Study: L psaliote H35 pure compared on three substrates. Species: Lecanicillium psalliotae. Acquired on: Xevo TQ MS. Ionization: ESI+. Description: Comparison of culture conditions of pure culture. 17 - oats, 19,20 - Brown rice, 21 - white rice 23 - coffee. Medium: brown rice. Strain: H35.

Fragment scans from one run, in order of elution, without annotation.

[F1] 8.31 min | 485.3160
 m/z (Th) intensity
 466.3551         6
 447.2846         4
 445.3383         3
 445.3174         6
 442.4564         3
 431.2649         4
 431.2476         3
 430.2679        15
 430.2500        18
 429.2575       100
 411.3245         7
 374.2072         3
 373.2367         2
 373.2028         9
 373.1841         8
 311.2982         4
 235.0639         2
 193.0864         2

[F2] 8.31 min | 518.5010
 m/z (Th) intensity
 518.4973         5
 503.3000         4
 479.3500         9
 461.3663         3
 438.1637         4
 420.2766         4
 398.1321         2
 365.3098         3
 362.3386         2
 299.2433         3
 283.2677        11
 281.2650         3
 280.2596         8
 263.2515         7
 262.2518       100
 261.2208         4
 250.2542         4
 126.0938         3

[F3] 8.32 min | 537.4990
 m/z (Th) intensity
 496.2859        19
 485.3271        86
 453.7837        19
 363.7960        18
 300.3055        16
 263.2342        21
 257.2462        23
 246.2163        14
 245.2229       100
 189.1702        42
 177.1618        13
 147.1188        40
 135.1136        86
 121.1034        25
 107.0888        48
  97.1031        19
  95.0880        17
  69.0709        17

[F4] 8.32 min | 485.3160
 m/z (Th) intensity
 485.3134        21
 470.3766         2
 466.4022         3
 446.3884         4
 445.3555         2
 445.3303        13
 432.2785        13
 430.2695        24
 430.2507         7
 429.2566       100
 407.3735         2
 373.2087        12
 373.1938         3
 301.9843         6
 286.2298         2
 217.0408         3
 215.1857         2
 156.1800         2

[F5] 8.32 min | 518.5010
 m/z (Th) intensity
 501.4849         5
 500.5034         7
 479.3518        20
 477.3207         5
 474.3135         7
 397.1389        12
 281.2705         7
 280.2571        16
 264.2530        11
 263.2576        10
 263.2445         6
 262.2535       100
 250.2512        18
 245.2259        16
 177.1622         5
 176.1529         6
 161.1329        10
 107.0873         5

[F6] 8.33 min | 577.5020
 m/z (Th) intensity
 561.4315        37
 560.4852        43
 541.4406        32
 539.3996        45
 523.4500        34
 378.3027        38
 323.2731        32
 322.2661       100
 282.2822        32
 279.2306        67
 277.2209        46
 241.0394        80
 177.0480        40
 173.0793        55
 133.0867        46
 125.1012        32
  99.0817        78
  95.0888        35

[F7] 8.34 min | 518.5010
 m/z (Th) intensity
 481.3817         5
 479.3337         7
 473.3231         4
 438.1497         3
 397.1239         7
 361.1951         3
 361.1843         6
 283.2833         4
 280.2607         5
 263.2587        16
 262.2537       100
 246.0922         3
 195.1394         4
 177.1675         3
 123.1145         5
 121.1030         3
 119.0871         3
 104.1094         5

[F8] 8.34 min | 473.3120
 m/z (Th) intensity
 473.3061         4
 457.3667         1
 419.2657         1
 418.2556         9
 417.2543        29
 389.3188         1
 378.0527         1
 363.1968         4
 362.1979        16
 362.1770         4
 361.2530         1
 361.1953       100
 307.2437         2
 306.1337         2
 305.1298        23
 249.0758         2
 249.0604         2
 169.0921         2

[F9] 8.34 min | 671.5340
 m/z (Th) intensity
 666.3051        47
 633.3993       100
 631.3982        53
 627.4935        28
 558.4254        47
 556.9410        29
 545.3875       100
 477.4130        31
 467.3621        28
 399.2381        29
 377.2527        40
 356.3012        41
 335.1581        30
 333.1996        31
 320.3004        30
 306.2483        31
 185.0798        75
 162.1388        90

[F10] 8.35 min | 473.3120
 m/z (Th) intensity
 457.3719         2
 427.3576         1
 418.2507         4
 417.2535        33
 362.1967        26
 361.3923         3
 361.1926       100
 306.1318         5
 305.1311        11
 277.2013         2
 249.0638         2
 206.0902         2

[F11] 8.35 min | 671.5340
 m/z (Th) intensity
 601.5220        20
 543.3861        17
 543.3591        61
 529.3613        13
 522.4628        16
 515.3613        16
 501.2127        12
 485.3745        36
 341.2340        38
 339.1639        20
 335.2200        19
 333.1897        27
 313.2859        13
 300.2834        14
 286.1087        13
 201.1324        17
 184.0699       100
  89.0615        21

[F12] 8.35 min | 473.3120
 m/z (Th) intensity
 473.3134         5
 455.3161         1
 418.2653         5
 418.2472         1
 417.4576         1
 417.2543        33
 363.2168         1
 363.1902         4
 362.1957        22
 361.1930       100
 306.1391         3
 305.1322        20
 195.1185         1

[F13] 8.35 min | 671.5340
 m/z (Th) intensity
 633.3615        69
 605.3978       100
 585.4164        48
 521.2947        41
 493.3907        96
 484.3618        41
 483.3701        87
 399.2428        37
 391.2589        49
 389.2364        60
 336.2806        35
 335.1479        39
 328.7771        38
 320.2302        57
 227.1265        41
 177.0576        35
 156.1048        45
 133.0929        45

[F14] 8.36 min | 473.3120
 m/z (Th) intensity
 473.3109         2
 419.2123         1
 418.2838         1
 418.2524        10
 417.2543        30
 363.2000         2
 363.1856         3
 362.1986        26
 361.1923       100
 361.1376         1
 306.1366         3
 305.1299        24
 250.0626         2
 249.0706         2
 185.1356         1
 171.1160         1

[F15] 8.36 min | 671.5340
 m/z (Th) intensity
 633.3351        50
 631.3671        25
 616.3839        24
 545.3890        43
 543.3666       100
 522.2817        33
 519.3655        31
 483.3536        35
 339.2903        41
 335.2321        46
 320.2339        39
 297.1104        24
 227.1226        40
 189.1611        35
 135.1184        28
 102.1282        53
  99.0435        25
  89.0658        70

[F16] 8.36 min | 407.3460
 m/z (Th) intensity
 391.2018        29
 369.4071        15
 369.3907        33
 369.2531        16
 368.4203        18
 368.3925       100
 368.3767        62
 352.1455        26
 349.1892        20
 298.2569        20
 257.2276        32
 251.1779        17
 173.1249        17
 147.1160        60
 135.1201        45
 123.1223        24
 121.1024        27
  81.0663        16

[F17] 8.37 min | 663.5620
 m/z (Th) intensity
 661.5364        12
 608.3977        10
 521.1836         9
 478.1648        25
 408.2777        14
 407.2744        69
 353.2202        13
 352.2473        14
 351.2819        13
 351.2511       100
 351.2120         9
 338.2857         9
 317.2297        17
 201.1396        10

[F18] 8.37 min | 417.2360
 m/z (Th) intensity
 399.3120         6
 391.1440         3
 362.1966        24
 361.1947       100
 335.2020         3
 306.1317         4
 305.1273        40
 305.0989         2
 264.2300         4
 263.2336        19
 249.0663         6
 236.0062         2
 223.1145         6
 210.1907         8
 180.9755         3
 153.0895         4
 151.0712         2
  83.0510         3

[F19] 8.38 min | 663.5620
 m/z (Th) intensity
 608.3870         8
 607.3980         9
 583.4502        17
 551.3353        11
 551.3120        11
 430.0855        15
 407.2775        46
 352.2437        40
 351.2485       100
 249.1134        19
 243.0524        17

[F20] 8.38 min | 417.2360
 m/z (Th) intensity
 378.3423         6
 366.2154         6
 362.1938        65
 361.1985       100
 361.1828        92
 348.3682         6
 306.1292        11
 305.1403        17
 305.1268        54
 267.0165         6
 250.0629        10
 249.0660        29
 237.1662         8
 165.0959         8
 155.0092         5
 137.1346         8
 123.0750         6
 113.0222        10

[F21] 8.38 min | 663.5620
 m/z (Th) intensity
 607.3728         9
 606.3762         7
 551.3215         8
 408.2805        16
 407.2749        49
 352.2621         7
 351.2502       100

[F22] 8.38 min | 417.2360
 m/z (Th) intensity
 402.9856         8
 401.3825         5
 401.1590         4
 375.3715        13
 362.1949        24
 361.1919       100
 351.3000         5
 335.2443         6
 307.1400         5
 305.1404        16
 305.1276        30
 293.1468         5
 263.2291         4
 259.2370         4
 249.0716         8
 235.0615         5
 189.1001         8
 165.0891         4

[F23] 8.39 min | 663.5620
 m/z (Th) intensity
 624.4772         8
 607.3981        27
 508.4154        10
 495.2491         8
 407.2752       100
 406.7681        11
 381.1783         9
 353.2366        12
 352.2458        16
 351.2521        88
 351.2119         9
 281.2502         9
 161.0990         9

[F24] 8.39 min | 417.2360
 m/z (Th) intensity
 417.2420        13
 400.3925        10
 363.1630        10
 362.1949        10
 361.1938       100
 328.9610        17
 320.2336        17
 306.1375        16
 305.1303        21
 301.2190         8
 293.2480        13
 249.1488        11
 249.0661        14
 191.1031        29
 167.0561         8
 165.0907        27
 157.1045        12
  90.0208        16

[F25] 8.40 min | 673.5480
 m/z (Th) intensity
 655.4958        33
 633.3363        15
 630.3671        19
 546.3824        25
 545.3868       100
 545.3601        20
 544.3689        17
 543.3644        49
 519.3487        30
 499.2943        15
 468.3722        17
 467.3942        20
 467.3727        42
 399.2219        19
 381.2373        24
 349.1625        27
 184.0716        37
 109.1032        34

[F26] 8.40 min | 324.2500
 m/z (Th) intensity
 310.2540        16
 307.2860        13
 306.2641        21
 285.0182        12
 283.0441        37
 282.0523        33
 245.8833        26
 243.8836        59
 217.8882        51
 215.8994        43
 215.8874       100
 204.8552        17
 202.8657        35
 199.8984        18
 198.1501        20
 174.8610        21
 173.1513        11
  98.9607        29

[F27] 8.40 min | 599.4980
 m/z (Th) intensity
 597.6060        35
 526.4022        57
 525.3823        33
 498.3833        45
 488.2696        69
 344.2498        34
 340.2743        41
 339.2877        69
 321.2477        54
 321.2253        49
 320.2247        65
 320.2090        37
 319.2203       100
 317.2020        40
 245.2259        32
 175.0970        41
 149.0232        31
  81.0724        30

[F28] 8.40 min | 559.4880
 m/z (Th) intensity
 543.4647        32
 542.4587        47
 541.4533       100
 525.4594        40
 524.4522        54
 495.4610        38
 446.2751        40
 444.3918        22
 413.3443        26
 304.2618        44
 263.2377        20
 255.1994        46
 201.1601        19
 149.1351        27
 147.0882        32
 133.0997        28
 119.0847        31
  95.0871        22

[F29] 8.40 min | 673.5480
 m/z (Th) intensity
 655.5068        10
 637.4808         8
 633.3683         8
 633.3401        13
 545.3730       100
 544.3734        19
 543.3658        63
 527.1860        12
 459.2671        17
 399.2452        11
 381.2245         8
 380.2742         7
 375.2443        10
 361.2697         8
 353.2259         7
 227.1242        10
 184.0767        12
 155.0692         8

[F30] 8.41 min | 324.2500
 m/z (Th) intensity
 306.2767        17
 284.0521        24
 283.0430        61
 282.0512        48
 282.0312        13
 266.9946        14
 245.8949        25
 245.8726        16
 243.8931        59
 243.8803       100
 241.1982        12
 217.8880        57
 216.8890        18
 215.8914        53
 215.8763        21
 204.8485        16
 202.8535        21
 174.8607        22

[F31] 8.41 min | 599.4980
 m/z (Th) intensity
 583.4827        23
 582.2402        29
 580.5121        28
 538.0968        23
 503.4390        31
 365.2614        38
 344.2596       100
 333.2280        52
 321.2393        93
 319.2210        99
 317.2062        25
 255.1653        24
 229.0869        25
 203.1458        73
 193.1084        22
 185.1361        35
 147.1169        57
 122.9711        30

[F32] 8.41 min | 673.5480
 m/z (Th) intensity
 670.1854        39
 655.4948        30
 638.7944        33
 638.4777        32
 633.3537        35
 578.4312        30
 546.3859       100
 545.3776        94
 545.3597        39
 543.3718        38
 399.2408        54
 381.2881        35
 381.2262        57
 228.1284        87
 212.0640        55
 184.0724        62
 107.0514        54
  95.0902        35

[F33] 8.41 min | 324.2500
 m/z (Th) intensity
 324.2537        14
 306.2820        12
 284.3028        13
 283.0371        23
 267.0105        20
 266.0198        18
 245.8864        13
 245.0851        19
 244.8826        14
 243.8855        60
 243.8743        15
 225.1666        11
 217.8971        12
 215.8883       100
 204.8537        11
 202.8597        15
 199.8967        16
  95.0856        11

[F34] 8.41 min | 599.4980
 m/z (Th) intensity
 583.4680        56
 581.4437        16
 544.4789        14
 543.4732        17
 371.2267        21
 321.2580        14
 321.2373       100
 320.2389        31
 319.2325        22
 319.2151        36
 317.2515        23
 299.1953        25
 282.1929        18
 261.2244        16
 222.1955        15
 219.1733        20
 193.1203        24
  95.0827        16

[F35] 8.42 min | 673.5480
 m/z (Th) intensity
 640.3961        10
 637.4489        19
 637.3340        13
 633.4322         9
 633.3420        25
 628.3877        12
 546.4005        12
 545.3865       100
 544.3656        26
 543.3654        48
 399.2396        12
 381.2655         9
 375.2483        15
 347.1313        13
 335.2166         9
 282.2864        14
 227.1196        22
 171.1002        16

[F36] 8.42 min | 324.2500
 m/z (Th) intensity
 324.2547        10
 308.2913        20
 306.2850         7
 285.3104        10
 281.0535         9
 246.0008         9
 245.8786        36
 244.8847        10
 243.8927        40
 243.8794        30
 217.8873        78
 216.8861        21
 215.8897       100
 204.8604         7
 202.8599        25
 161.1357         9
  98.9641         6
  70.0798         7

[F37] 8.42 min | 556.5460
 m/z (Th) intensity
 542.4692         6
 541.4604        31
 540.5209        13
 539.5245        31
 539.4980         8
 538.5158       100
 523.4551        15
 520.5121        14
 517.3871         6
 328.3944         6
 318.2983        13
 300.3021         7
 300.2862        11
 283.2757         6
 282.2811        24
 282.2692        10
 264.2729        17
 256.2640         9

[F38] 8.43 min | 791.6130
 m/z (Th) intensity
 729.5431        14
 657.4870        23
 616.5193        18
 615.4990        42
 580.2398        55
 563.5045        22
 536.2849        65
 535.2938       100
 535.2715        55
 511.2954        40
 511.2710        32
 493.3709        25
 462.3195        41
 424.3654        13
 352.2265        32
 259.2026        13
 251.8382        38
 184.0691        12

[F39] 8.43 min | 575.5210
 m/z (Th) intensity
 559.4792        10
 542.4560         8
 403.3773         7
 340.2939         8
 322.2756       100
 321.2748         5
 315.2800         6
 313.2856         8
 313.2674         9
 279.2281        10
 264.2368         6
 261.2233        12
 245.2230         6
 175.1429        11
 163.1469         8
 121.1037         8
 109.1032        11
  71.0907         9

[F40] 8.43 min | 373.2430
 m/z (Th) intensity
 357.0661         9
 355.0656         8
 349.3266         9
 347.1386         8
 306.2704        11
 305.0604         5
 267.0028         5
 225.0465        13
 193.1142         3
 192.1062         5
 191.1081       100
 173.0987         4
 163.1132         8
 147.0826         9
 135.0775         8
 121.0621         3
 119.0845         4
  89.0568         4

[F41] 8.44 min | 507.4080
 m/z (Th) intensity
 507.4073       100
 495.2468        19
 492.4203        12
 469.4375        16
 469.3740        10
 469.3427         9
 428.1093        14
 357.0456        15
 251.1623         9
 227.1250         9
 221.2230        10
 189.1703        10
 178.0902        20
 172.1211        12
 151.1134        12
 109.1023        10
 107.0901        16
  73.0507        18

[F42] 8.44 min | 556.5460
 m/z (Th) intensity
 542.4771         5
 541.4628        15
 540.5327         9
 539.5256        51
 538.5165       100
 521.5031         8
 520.5045        10
 319.3037         7
 318.2968         5
 300.2905        24
 283.2786         9
 283.1933         5
 282.2786        32
 265.2758        10
 265.2532        12
 264.2660        19
 256.2713        13
 243.2006         5

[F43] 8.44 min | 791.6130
 m/z (Th) intensity
 616.4861        15
 615.4990        61
 537.3009        21
 536.2920        58
 535.2974       100
 535.2743        58
 513.2826        13
 512.2756        26
 511.3312        34
 511.3017        37
 511.2749        37
 493.3225        18
 491.2992        16
 424.2899        16
 420.3347        27
 419.2690        18
 124.1224        13
  86.1060        14

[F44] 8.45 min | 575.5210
 m/z (Th) intensity
 559.4727         8
 541.4654         7
 445.3739         7
 385.3485         7
 340.2856        19
 323.2745        13
 322.3571        11
 322.2979        10
 322.2737       100
 313.2731         9
 279.2302        10
 173.0936        11
 145.1006         9
 108.0899         9
  95.0868        14
  93.0652        21
  85.1020         7
  81.0728        12

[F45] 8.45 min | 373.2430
 m/z (Th) intensity
 355.0822         9
 335.1555        13
 332.2069        12
 305.0802        18
 293.2166        23
 288.2356         8
 251.1749         7
 251.0615         8
 192.1162        10
 192.1053        12
 191.1092       100
 173.0930        17
 163.1109         6
 161.0514        12
 159.0850         6
 145.0997        18
 135.0750        22
 121.1018        11

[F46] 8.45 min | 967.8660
 m/z (Th) intensity
 860.5466        19
 825.5899        23
 779.4051        33
 757.5491        20
 729.5411        18
 683.3712        46
 673.5049        44
 672.4821        51
 671.4830       100
 491.3999        32
 409.3286        25
 351.2275        18
 351.1868        17
 342.2988        18
 256.1147        19
 231.2143        19
 165.1169        29
 145.0229        25

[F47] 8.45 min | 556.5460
 m/z (Th) intensity
 541.4577        13
 540.5245         9
 539.5212        31
 538.5182       100
 529.3899         4
 523.4499         9
 521.5142         4
 520.5063        15
 318.3002        15
 304.2797         5
 304.2656         8
 301.3042         8
 300.2890        30
 282.2822        25
 265.2729         6
 265.2573         9
 264.2700        31
  81.0709         4

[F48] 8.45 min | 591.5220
 m/z (Th) intensity
 591.5294        80
 553.3872        23
 521.4339        29
 335.2104        55
 330.7281        23
 317.2021        25
 314.2762        38
 313.2765       100
 278.2140        62
 262.2227        36
 261.2217        42
 235.1315        27
 191.1821        29
 159.1204        30
 148.1175        29
 123.1206        23
 119.0824        27
  67.0548        23

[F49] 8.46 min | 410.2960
 m/z (Th) intensity
 274.1931        12
 231.1368        17
 218.1330        23
 217.1232        12
 206.1304        28
 204.1115        14
 203.1774        14
 203.1064        92
 192.1158        11
 191.1075        75
 190.0955        13
 189.0908        66
 189.0813        22
 164.0848        14
 152.0844        20
 151.0775       100
 149.1299        15
 135.1157        13

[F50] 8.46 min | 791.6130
 m/z (Th) intensity
 791.6166        27
 755.3143        11
 615.4904        30
 536.3014        20
 536.2765        20
 535.2833       100
 512.2955        34
 512.2758        10
 511.3020        21
 511.2756        12
 102.1271        12

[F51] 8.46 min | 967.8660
 m/z (Th) intensity
 857.6605        15
 746.3934        44
 689.4913        21
 689.4658        13
 688.4950        20
 687.4874        51
 673.4987        21
 672.4891        54
 671.4887       100
 654.4789        13
 653.4809        60
 638.4955        12
 637.4594        22
 599.5016         9
 583.1705         9
 354.2436        11
 286.1777        11
 102.1237        14

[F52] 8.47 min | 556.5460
 m/z (Th) intensity
 541.4649        13
 540.5259         8
 539.5192        40
 538.5180       100
 523.4565         5
 521.4956         5
 520.5049         7
 318.3046         9
 318.2526         5
 314.1841         4
 301.2933         8
 300.2893        29
 283.2816         6
 282.2798        26
 265.2510        10
 264.2687        16
 256.2631         8
 243.2144         4

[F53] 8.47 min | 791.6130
 m/z (Th) intensity
 791.6125        33
 616.4971        15
 615.4924        34
 536.2839        19
 535.3066        30
 535.2833       100
 511.2807        65
 491.3019         9

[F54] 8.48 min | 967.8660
 m/z (Th) intensity
 967.8516        15
 965.7081        22
 687.4616        37
 672.4855        36
 671.4869       100
 659.4458        14
 654.4860        50
 653.4834        17
 639.4789        26
 639.0334        15
 638.4907        16
 637.4736        21
 611.9562        36
 599.5075        14
 575.4992        15
 575.3785        13
 396.9736        13
 335.2111        28

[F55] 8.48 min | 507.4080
 m/z (Th) intensity
 507.4089       100
 490.2631         7
 474.3556        17
 426.1473         7
 422.3661        10
 415.3583        10
 395.0635        18
 357.2266        13
 347.2313        21
 293.2208         7
 292.1958         8
 270.2787         8
 227.1285         7
 194.1098         7
 184.1683         8
 171.1044         9
 149.1264         7
 107.0896        11

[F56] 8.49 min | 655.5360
 m/z (Th) intensity
 653.4550         9
 642.5412        18
 641.4354        14
 615.3986         9
 594.4971        11
 520.4024        18
 473.2523         9
 463.3652         9
 450.3044        18
 373.2356        66
 341.1990        10
 318.2184        14
 318.2059        19
 317.2118       100
 222.1515         9

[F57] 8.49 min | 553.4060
 m/z (Th) intensity
 553.4045        29
 539.5096         3
 538.5203       100
 520.5131         8
 520.4852         6
 490.4970         2
 347.2930         2
 318.3005         8
 314.1863         9
 313.1816        47
 300.2927        14
 300.2739         6
 282.2782        16
 264.2701        12
 256.2663         8
 252.2670         4
 243.1736         2
 177.1318         3

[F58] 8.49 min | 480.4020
 m/z (Th) intensity
 480.3999       100
 438.2627         4
 380.3209         7
 341.2954         4
 340.2904         6
 309.2710         4
 308.2668        10
 307.2604        46
 175.1455         6
 174.1497        52
 165.1381         4
 143.1245         5
 142.1242        70
 138.1372         4
 133.0901         4
 118.0891        18
  74.0573        18
  60.0423         5

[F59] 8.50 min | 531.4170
 m/z (Th) intensity
 513.3941         9
 460.2355        13
 431.3271        13
 417.2319        20
 361.8055         9
 345.2172        19
 345.2027        42
 303.2337        11
 273.1863         8
 271.7946        11
 251.0668        45
 219.1367         9
 163.1485        11
 161.1353        16
 111.1200        13
 105.0010       100
  97.0113         8
  62.9902        13

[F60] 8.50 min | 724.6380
 m/z (Th) intensity
 695.4376         3
 562.5186        10
 547.5241         8
 546.5192        13
 545.5148        16
 544.5082        42
 491.3594         3
 411.3214         4
 379.2771         4
 300.2909         5
 280.2653        10
 264.2734         3
 263.2563        17
 262.2532       100
 163.0378         4
 133.0986         5
 107.0859         3
 105.0694         4

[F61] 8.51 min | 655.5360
 m/z (Th) intensity
 620.5090         9
 620.4838        11
 615.4073        17
 591.4815         9
 543.3295        14
 467.3704        20
 373.2353        85
 339.2996        16
 318.2096        35
 317.2256        25
 317.2061       100
 313.2738        10
 181.1293        17
 147.1244        11
 117.0563        12
 107.0932        18
  89.0573         9
  67.0516         8

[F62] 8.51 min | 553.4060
 m/z (Th) intensity
 538.5175       100
 537.4315         3
 520.5140        16
 497.2945         3
 457.2953         3
 407.3022         3
 385.2042         2
 318.3059         7
 315.1719         6
 314.1818         9
 313.1786        73
 300.2954        11
 300.2815        13
 282.2807        22
 264.2712        18
 256.2773         3
 256.2629         6
  81.0723         4

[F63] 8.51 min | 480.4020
 m/z (Th) intensity
 446.3499        12
 441.3377        23
 440.3879        14
 392.1530        10
 381.3196        11
 380.3055        14
 315.2353        20
 239.2310        35
 235.1971        12
 227.1296        13
 225.2341        11
 221.0909        20
 217.0424        13
 174.1406        30
 143.1226        11
 142.1258       100
 142.1174        35
  86.0591        27

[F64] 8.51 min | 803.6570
 m/z (Th) intensity
 801.6011        40
 801.5303        31
 784.5912       100
 784.5640        46
 771.5219        46
 747.4840        32
 745.3991        55
 615.5153        28
 525.4164        27
 507.3684        32
 506.3524        33
 341.2935        28
 327.2801        84
 295.1823        31
 227.1325        29
 147.1215        35
 135.0793        47
 121.1035        34

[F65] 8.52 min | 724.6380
 m/z (Th) intensity
 563.5258         4
 562.5317         4
 547.5187         7
 546.5206        20
 545.5141        27
 544.5100        34
 443.3230         4
 395.2793         4
 379.2791         7
 282.2647         3
 263.2659         4
 263.2513        18
 262.2754         7
 262.2513       100
 250.2574         5
 163.0363         6
 135.1203         5
 128.1456         5

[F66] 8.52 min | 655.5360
 m/z (Th) intensity
 626.8193        20
 620.5203        24
 619.4871        17
 609.4945        10
 603.4760        17
 600.4899         8
 597.4612        13
 427.3650        31
 391.2899         9
 375.2444        18
 373.2370        12
 349.2286         8
 339.2968        12
 318.2187        17
 317.2083       100
 313.2629        33
 178.0543        10
 149.1261        16

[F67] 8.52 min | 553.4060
 m/z (Th) intensity
 539.5233         8
 538.5175       100
 538.4477         2
 520.5170         6
 513.3550         3
 457.4877         2
 457.2993         2
 318.2983         5
 315.1711         2
 314.1900        10
 313.1813        53
 301.2899         2
 300.2888        12
 282.2781        18
 265.2517         7
 264.2697        18
 256.2607         5
  93.0689         3

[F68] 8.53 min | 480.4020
 m/z (Th) intensity
 442.3342        63
 441.3412        32
 410.3170        48
 381.3306        27
 359.1566        28
 305.1917        32
 283.1621        25
 265.2462        45
 245.2295        33
 245.0999        87
 239.1471        55
 198.1539        51
 174.1426        79
 172.1292       100
 165.0885        63
 134.0865        48
 133.0869        36
  95.0898        29

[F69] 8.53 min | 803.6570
 m/z (Th) intensity
 801.8918        63
 801.6375        67
 801.5765        51
 784.5776       100
 747.4900        40
 737.7337        40
 631.4756        52
 575.4963        43
 566.7194        54
 565.3365        41
 451.3599        61
 353.2596        45
 310.1109        82
 279.2426        36
 241.1441        48
 185.1207        40
 171.1050        47
 161.0977        37

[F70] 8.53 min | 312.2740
 m/z (Th) intensity
 298.1380        30
 271.0437        43
 270.2727        37
 270.0535        31
 269.0746        36
 266.1651        30
 257.2521        51
 239.2331        41
 216.1250        31
 163.1496        31
 160.1219        29
 143.0891        30
 135.1212        49
 123.1145        29
 117.0936        34
  85.1065        70
  71.0829        43
  67.0568       100

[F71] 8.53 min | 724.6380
 m/z (Th) intensity
 706.4698         3
 581.3127         3
 562.5223        18
 547.5323         4
 546.5272        15
 546.4968         6
 545.5142        26
 544.5085        37
 544.4808         7
 532.5018         4
 436.3757         3
 337.2727         3
 280.2666         6
 263.2544        24
 262.2542       100
 235.2055         4
 205.1948         3
 163.0411         5

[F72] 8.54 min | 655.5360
 m/z (Th) intensity
 620.5131        12
 619.4758        14
 617.4244        23
 597.4747        14
 592.4974        17
 590.4877        14
 435.3433        19
 429.3671        10
 376.2849        13
 374.2302        15
 373.2789        10
 373.2335        51
 340.2671         9
 318.2135        30
 317.2100       100
 291.2091        15
 261.2180        17
 149.0469        17

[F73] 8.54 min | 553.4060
 m/z (Th) intensity
 539.5211         3
 538.5200       100
 537.4188         3
 520.5071        16
 512.2764         3
 511.3025         3
 502.5323         4
 457.2823         3
 318.2991         4
 315.1798         2
 314.1844        17
 313.1791        77
 300.2917        21
 282.2793        22
 277.2157         3
 265.2514         2
 264.2683        16
 263.2020         3

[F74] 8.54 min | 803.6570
 m/z (Th) intensity
 790.6157        22
 784.5535        36
 748.5239        31
 614.5010        25
 613.4887        20
 545.4196        18
 523.3679        45
 507.3398        30
 506.3584        31
 505.3849       100
 491.3293        31
 489.3687        20
 475.3482        19
 435.3506        20
 337.2704        19
 309.1001        18
 227.1237        26
 217.1467        60
